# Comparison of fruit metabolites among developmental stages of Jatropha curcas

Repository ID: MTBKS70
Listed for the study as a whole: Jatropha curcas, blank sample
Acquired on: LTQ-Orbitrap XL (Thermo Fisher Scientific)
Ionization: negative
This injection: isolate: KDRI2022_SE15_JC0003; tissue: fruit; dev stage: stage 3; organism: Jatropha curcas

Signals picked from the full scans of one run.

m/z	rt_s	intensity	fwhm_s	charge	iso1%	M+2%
562.041	1220	9.1e6	13	2	54	-
1107.077	1220	2.6e6	13	1	55	16
1125.089	1222	8.3e6	13	1	42	12
553.035	1222	6.8e6	13	2	54	-
831.088	1222	1.2e6	13	1	39	11
585.043	1224	1.5e6	13	2	48	-
773.083	1226	2.3e6	17	1	29	7
179.056	1228	1.1e7	30	-	-	-
161.045	1228	2.9e6	26	-	-	-
439.181	1229	2.9e6	8	1	17	2
447.092	1231	3.1e7	8	1	21	2
1103.083	1231	9.9e6	21	1	47	14
895.192	1231	7.9e6	7	1	38	10
563.049	1234	2.0e6	10	2	57	-
551.038	1236	2.5e6	17	2	49	-
161.045	1239	3.0e6	11	-	-	-
179.056	1243	1.1e7	23	-	-	-
348.102	1243	5.0e6	87	1	15	3
207.059	1243	1.0e6	56	-	-	-
1165.083	1248	9.0e6	13	1	51	16
582.038	1250	2.8e6	11	2	44	-
489.103	1250	1.7e6	9	1	21	-
573.033	1250	1.3e6	14	2	54	-
484.038	1252	1.1e6	11	2	56	-
447.092	1254	1.1e7	11	1	22	2
493.097	1254	7.1e6	11	1	21	3
895.192	1254	1.3e6	7	1	46	-
796.201	1254	1.1e6	9	1	41	8
970.088	1254	1.1e6	11	1	29	8
1066.075	1256	9.0e5	20	2	96	-
439.181	1257	2.3e6	9	1	17	-
831.088	1261	1.2e6	11	1	44	11
483.030	1263	8.4e6	34	2	46	-
474.025	1263	6.9e6	34	2	44	-
465.019	1263	4.3e6	32	2	43	-
967.569	1265	3.3e6	25	1	23	-
965.088	1268	1.1e6	9	1	50	-
484.033	1270	1.1e6	32	-	-	-
787.098	1272	1.0e7	11	1	33	8
1433.094	1275	1.8e6	29	2	131	-
967.067	1277	4.3e7	40	1	45	13
949.559	1277	8.3e5	32	-	-	-
1424.089	1279	1.0e6	29	2	151	-
949.056	1281	2.0e7	36	1	40	9
931.046	1281	4.2e6	36	1	44	14
958.063	1281	1.5e6	34	2	97	-
1425.092	1281	1.1e6	31	1	37	-
489.103	1286	3.6e6	9	1	23	2
535.108	1286	1.5e6	9	1	22	3
1165.084	1293	3.3e6	13	1	54	19
582.038	1293	1.0e6	15	2	48	-
476.040	1299	1.6e6	9	2	41	-
839.335	1302	8.8e5	7	1	39	12
697.210	1306	1.1e6	20	1	28	6
568.070	1306	1.0e6	21	1	21	61
528.165	1306	8.6e5	21	1	24	-
179.056	1310	1.1e7	68	-	-	-
593.149	1311	5.7e6	7	1	25	4
903.330	1311	8.9e5	7	1	46	12
519.113	1311	8.6e5	8	1	24	-
587.139	1315	1.1e7	8	1	27	4
567.207	1315	1.7e6	8	1	31	4
685.104	1318	2.8e6	8	2	58	-
617.150	1318	1.4e6	10	1	30	6
643.606	1318	9.5e5	10	2	79	-
469.051	1319	2.6e7	10	2	44	-
939.109	1319	2.0e7	10	1	42	10
939.611	1319	2.0e6	6	1	21	-
169.014	1319	1.6e6	11	1	5	-
935.078	1323	1.1e6	16	1	48	-
467.035	1324	7.9e6	10	2	48	-
476.040	1324	2.7e6	11	2	45	-
953.088	1329	3.0e7	18	1	45	12
431.098	1331	2.6e7	10	1	24	2
179.056	1331	1.2e7	10	-	-	-
863.203	1331	1.1e6	6	1	40	13
981.083	1337	1.3e6	14	1	51	16
543.040	1342	1.2e6	30	2	54	-
453.197	1344	1.8e6	9	1	16	-
447.092	1349	1.4e6	9	1	20	-
161.045	1355	3.2e6	113	-	-	-
179.056	1356	1.3e7	32	-	-	-
570.056	1356	3.9e6	9	2	44	-
477.103	1364	1.3e6	9	1	22	-
1015.124	1369	1.1e6	23	1	49	19
101.024	1371	1.2e6	212	-	-	-
379.030	1371	1.1e6	11	1	14	-
545.056	1374	1.6e6	16	2	51	-
1105.098	1379	9.5e5	48	1	52	20
179.056	1381	1.4e7	16	-	-	-
101.024	1381	1.2e6	17	-	-	-
300.998	1385	1.1e7	15	1	14	1
603.003	1385	5.6e6	10	1	28	4
179.056	1386	1.3e7	10	-	-	-
565.191	1390	8.8e5	9	1	30	-
623.160	1391	6.8e6	9	1	26	5
577.154	1391	4.4e6	7	1	22	3
879.160	1391	1.4e6	10	1	44	12
449.108	1391	1.4e6	9	1	20	-
433.113	1391	1.0e6	10	1	20	-
